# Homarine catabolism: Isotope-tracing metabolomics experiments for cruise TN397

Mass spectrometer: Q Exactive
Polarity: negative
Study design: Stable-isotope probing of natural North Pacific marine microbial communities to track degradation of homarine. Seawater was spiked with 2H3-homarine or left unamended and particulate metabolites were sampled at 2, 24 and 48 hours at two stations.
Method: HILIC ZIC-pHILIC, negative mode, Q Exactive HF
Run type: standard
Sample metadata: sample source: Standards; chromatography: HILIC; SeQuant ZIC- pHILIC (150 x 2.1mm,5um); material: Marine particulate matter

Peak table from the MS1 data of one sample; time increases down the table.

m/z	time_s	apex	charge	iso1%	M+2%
214.0814	184	9.0e4	-	-	-
134.0589	185	1.0e5	-	-	-
96.0193	185	6.7e4	-	-	-
139.0616	185	4.6e4	-	-	-
148.0620	186	1.4e5	-	-	-
114.9351	186	8.6e4	-	-	-
239.1400	186	7.4e4	-	-	-
96.0444	187	7.7e4	-	-	-
227.0102	187	4.6e4	-	-	-
146.0239	189	4.5e4	-	-	-
293.1766	191	7.7e4	-	-	-
61.0170	193	8.5e4	-	-	-
199.1701	193	5.3e4	-	-	-
114.9352	193	1.1e5	-	-	-
191.0571	193	7.2e4	-	-	-
237.0895	193	6.3e4	-	-	-
61.0103	193	5.9e4	-	-	-
170.0466	193	5.3e4	-	-	-
180.0773	193	4.7e4	-	-	-
147.0304	194	9.5e4	-	-	-
243.1000	194	6.6e4	-	-	-
134.0545	194	6.2e4	-	-	-
158.0352	194	6.1e4	-	-	-
232.0843	194	4.2e4	-	-	-
146.9651	195	5.8e4	-	-	-
473.2830	195	4.9e4	-	-	-
227.1050	196	6.9e4	-	-	-
123.0303	196	4.8e4	-	-	-
114.9352	197	1.2e5	-	-	-
221.1548	197	5.9e4	-	-	-
167.0570	198	1.5e5	-	-	-
119.0354	198	8.1e4	-	-	-
61.0272	199	1.4e5	-	-	-
197.0830	200	5.3e4	-	-	-
160.0703	200	4.8e4	-	-	-
137.0541	200	4.7e4	-	-	-
94.0399	201	1.0e5	-	-	-
116.0343	201	8.5e4	-	-	-
108.0557	202	3.4e5	-	-	-
160.0621	202	2.1e5	-	-	-
98.0349	202	1.8e5	-	-	-
202.0731	202	1.5e5	-	-	-
79.0290	202	1.3e5	-	-	-
84.0444	202	1.0e5	-	-	-
230.1047	202	9.6e4	-	-	-
211.0736	202	8.2e4	-	-	-
115.0139	202	5.2e4	-	-	-
99.0189	203	4.2e5	-	-	-
138.0664	203	3.8e5	-	-	-
104.0244	203	2.0e5	-	-	-
123.0667	203	1.7e5	-	-	-
112.0506	203	1.5e5	-	-	-
164.0823	203	1.3e5	-	-	-
193.0727	203	1.1e5	-	-	-
137.0460	203	1.1e5	-	-	-
150.0301	203	1.0e5	-	-	-
151.0506	203	9.7e4	-	-	-
93.0196	203	6.8e4	-	-	-
223.0738	203	5.4e4	-	-	-
132.0194	203	5.3e4	-	-	-
76.9869	203	5.3e5	-	-	-
73.0158	203	2.1e5	-	-	-
176.0937	203	4.9e4	-	-	-
137.0347	204	1.6e5	-	-	-
115.0027	204	5.5e4	-	-	-
187.0814	204	4.7e4	-	-	-
93.0003	204	4.6e4	-	-	-
215.0684	204	4.3e4	-	-	-
65.9974	205	4.5e5	-	-	-
94.0035	205	1.6e5	-	-	-
213.0893	205	1.6e5	-	-	-
117.0185	205	1.4e5	-	-	-
123.0190	205	1.2e5	-	-	-
143.0355	205	1.1e5	-	-	-
203.0935	205	1.1e5	-	-	-
134.0589	205	8.8e4	-	-	-
137.0711	205	8.7e4	-	-	-
178.0617	205	8.5e4	-	-	-
128.0344	205	7.8e4	-	-	-
218.1048	205	6.5e4	-	-	-
119.0479	205	6.5e4	-	-	-
131.0435	205	5.8e4	-	-	-
182.0467	205	5.7e4	-	-	-
215.1048	205	5.7e4	-	-	-
224.0941	205	5.6e4	-	-	-
124.0130	205	5.4e4	-	-	-
165.0776	207	1.7e5	-	-	-
80.0243	207	8.8e4	-	-	-
164.0571	207	7.5e4	-	-	-
132.0388	207	7.5e4	-	-	-
164.0652	207	5.7e4	-	-	-
135.0667	208	3.2e5	-	-	-
134.0715	208	3.2e5	-	-	-
141.9671	208	1.2e5	-	-	-
187.0732	208	1.2e5	-	-	-
201.0887	208	1.1e5	-	-	-
141.0006	208	9.8e4	-	-	-
68.0243	208	8.4e4	-	-	-
116.9335	208	6.2e4	-	-	-
154.0615	208	5.7e4	-	-	-
